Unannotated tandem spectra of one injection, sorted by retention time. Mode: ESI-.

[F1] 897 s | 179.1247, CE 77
53.308 ... 16
86.730 ... 18
136.099 ... 100
173.686 ... 16

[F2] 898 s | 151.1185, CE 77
73.002 ... 5
111.048 ... 4
124.805 ... 5
151.119 ... 100

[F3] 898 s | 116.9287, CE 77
73.029 ... 5
99.926 ... 35
116.929 ... 100

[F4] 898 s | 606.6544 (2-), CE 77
158.925 ... 90
188.779 ... 72
200.109 ... 57
228.573 ... 68
402.999 ... 80
625.243 ... 78
708.894 ... 85
810.317 ... 100
842.786 ... 66

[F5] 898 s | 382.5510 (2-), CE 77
101.106 ... 70
110.343 ... 73
134.047 ... 100
142.835 ... 68
265.445 ... 78
340.626 ... 76

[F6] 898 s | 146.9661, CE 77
45.994 ... 4
61.988 ... 100
111.924 ... 3

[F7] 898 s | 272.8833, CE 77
99.926 ... 37
116.929 ... 100
272.884 ... 13

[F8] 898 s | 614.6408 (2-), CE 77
129.197 ... 88
414.916 ... 100
730.898 ... 91

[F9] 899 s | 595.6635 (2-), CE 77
158.925 ... 100
176.936 ... 15
272.956 ... 58
305.017 ... 24
323.028 ... 27
343.993 ... 16
384.984 ... 42
402.995 ... 68
442.193 ... 38
595.665 ... 15
603.264 ... 98
604.270 ... 15
788.326 ... 57
789.334 ... 14

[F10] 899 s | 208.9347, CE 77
55.671 ... 95
93.941 ... 94
183.527 ... 81
204.094 ... 100

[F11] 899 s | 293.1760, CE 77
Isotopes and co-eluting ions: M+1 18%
220.147 ... 46
221.155 ... 100
236.106 ... 52
274.882 ... 13

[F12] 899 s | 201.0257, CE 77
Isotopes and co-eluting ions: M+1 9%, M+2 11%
59.014 ... 100
80.400 ... 5
96.626 ... 5
157.036 ... 10
178.248 ... 6
201.026 ... 5

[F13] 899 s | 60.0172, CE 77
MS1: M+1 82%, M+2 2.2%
60.017 ... 100

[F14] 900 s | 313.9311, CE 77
52.937 ... 12
56.025 ... 12
61.988 ... 100
114.888 ... 12
169.088 ... 12
210.826 ... 11

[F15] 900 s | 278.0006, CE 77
70.100 ... 98
76.462 ... 84
96.732 ... 100
101.889 ... 83
112.851 ... 87

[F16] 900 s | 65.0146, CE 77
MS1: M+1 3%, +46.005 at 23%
55.572 ... 4
65.015 ... 100

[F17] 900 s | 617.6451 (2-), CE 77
186.895 ... 94
214.075 ... 99
216.884 ... 100

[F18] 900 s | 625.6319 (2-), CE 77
219.327 ... 99
634.620 ... 96
944.798 ... 100
1072.894 ... 90

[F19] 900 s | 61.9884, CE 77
45.994 ... 7
61.988 ... 100

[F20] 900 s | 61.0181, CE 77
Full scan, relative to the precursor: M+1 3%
61.018 ... 100

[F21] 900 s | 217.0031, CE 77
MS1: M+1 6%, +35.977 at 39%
59.014 ... 100
144.138 ... 6
163.903 ... 5
174.992 ... 24

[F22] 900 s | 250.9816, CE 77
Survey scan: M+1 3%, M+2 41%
52.080 ... 96
53.980 ... 84
60.058 ... 81
66.030 ... 99
68.076 ... 81
93.906 ... 80
118.972 ... 80
143.834 ... 100
156.050 ... 83
164.866 ... 93
185.905 ... 86
241.992 ... 89
242.995 ... 85
247.930 ... 82

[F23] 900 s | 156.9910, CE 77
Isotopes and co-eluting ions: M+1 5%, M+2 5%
40.387 ... 9
59.014 ... 100
89.689 ... 9
113.173 ... 9

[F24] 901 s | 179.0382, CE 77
85.448 ... 30
136.100 ... 100
146.143 ... 25

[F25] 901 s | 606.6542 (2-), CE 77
158.925 ... 100
257.412 ... 23
272.957 ... 39
309.156 ... 25
342.483 ... 21
402.996 ... 56
482.191 ... 32
556.404 ... 22
625.241 ... 67
810.313 ... 71

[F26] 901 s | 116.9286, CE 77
73.029 ... 8
99.926 ... 27
116.929 ... 100

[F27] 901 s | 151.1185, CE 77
40.652 ... 5
61.162 ... 5
85.756 ... 5
149.146 ... 5
151.119 ... 100

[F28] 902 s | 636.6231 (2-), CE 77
141.930 ... 66
238.701 ... 67
334.337 ... 71
349.949 ... 68
370.639 ... 68
381.508 ... 72
580.485 ... 86
647.225 ... 100
695.394 ... 67
731.277 ... 69
751.688 ... 68
820.798 ... 80
1047.420 ... 69
1071.230 ... 84

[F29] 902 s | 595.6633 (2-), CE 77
127.051 ... 12
128.036 ... 17
158.926 ... 100
176.936 ... 13
272.957 ... 47
305.018 ... 24
323.029 ... 28
384.985 ... 51
402.995 ... 72
442.194 ... 39
460.205 ... 12
595.666 ... 11
603.263 ... 90
788.330 ... 64

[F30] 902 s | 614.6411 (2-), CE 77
158.926 ... 100
160.025 ... 55
170.269 ... 56
264.309 ... 62
380.428 ... 60
384.986 ... 65
402.989 ... 74

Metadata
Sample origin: Escherichia coli
Instrument: Thermo Orbitrap Exploris 240
Dose: 4x MIC
Material: bacterial cell pellet
Strain: clinical isolate
Time: 4 h
Study: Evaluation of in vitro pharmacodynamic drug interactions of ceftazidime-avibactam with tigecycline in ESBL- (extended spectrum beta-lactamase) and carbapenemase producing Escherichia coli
